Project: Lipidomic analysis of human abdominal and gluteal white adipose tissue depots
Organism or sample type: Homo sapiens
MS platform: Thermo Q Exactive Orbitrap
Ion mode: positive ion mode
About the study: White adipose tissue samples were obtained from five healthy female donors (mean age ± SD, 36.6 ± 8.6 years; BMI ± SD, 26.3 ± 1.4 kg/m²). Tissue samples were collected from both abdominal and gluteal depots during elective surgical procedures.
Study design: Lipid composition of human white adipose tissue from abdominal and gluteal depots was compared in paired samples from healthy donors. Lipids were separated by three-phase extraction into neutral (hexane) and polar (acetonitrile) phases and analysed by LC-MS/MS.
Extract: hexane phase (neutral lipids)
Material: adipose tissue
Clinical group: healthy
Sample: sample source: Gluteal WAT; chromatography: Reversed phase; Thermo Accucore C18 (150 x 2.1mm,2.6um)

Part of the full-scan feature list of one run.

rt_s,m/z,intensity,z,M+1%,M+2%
89,453.801,4.5e4,-,-,-
89,838.748,4.3e4,-,-,-
89,294.868,4.0e4,-,-,-
89,460.364,3.7e4,-,-,-
92,337.201,3.8e5,-,-,-
92,339.217,3.1e5,-,-,-
92,362.866,1.4e5,-,-,-
92,265.217,7.1e4,-,-,-
92,280.891,6.6e4,-,-,-
92,327.217,6.5e4,-,-,-
92,500.395,5.9e4,-,-,-
92,528.426,5.8e4,-,-,-
92,340.864,5.4e4,-,-,-
92,766.620,5.3e4,-,-,-
92,656.582,5.2e4,-,-,-
92,262.926,5.0e4,-,-,-
92,323.932,4.5e4,-,-,-
92,752.605,3.9e4,-,-,-
92,668.468,3.5e4,-,-,-
92,259.133,3.1e4,-,-,-
92,272.186,3.1e4,-,-,-
92,575.504,2.8e4,-,-,-
94,293.175,1.0e6,1,17,-
94,312.254,6.2e5,-,-,-
94,338.233,3.2e5,-,-,-
94,418.880,9.1e4,-,-,-
94,527.869,4.8e4,-,-,-
94,300.916,3.8e4,-,-,-
94,425.842,3.7e4,-,-,-
94,682.563,3.5e4,-,-,-
97,313.144,1.2e6,1,20,-
97,358.202,1.1e6,1,21,-
97,335.126,1.1e6,1,17,-
97,351.100,6.2e5,-,-,-
97,329.233,9.3e4,-,-,-
97,346.259,7.3e4,-,-,-
97,385.812,5.6e4,-,-,-
97,352.837,3.8e4,-,-,-
100,302.306,4.5e5,-,-,-
100,350.893,1.3e5,-,-,-
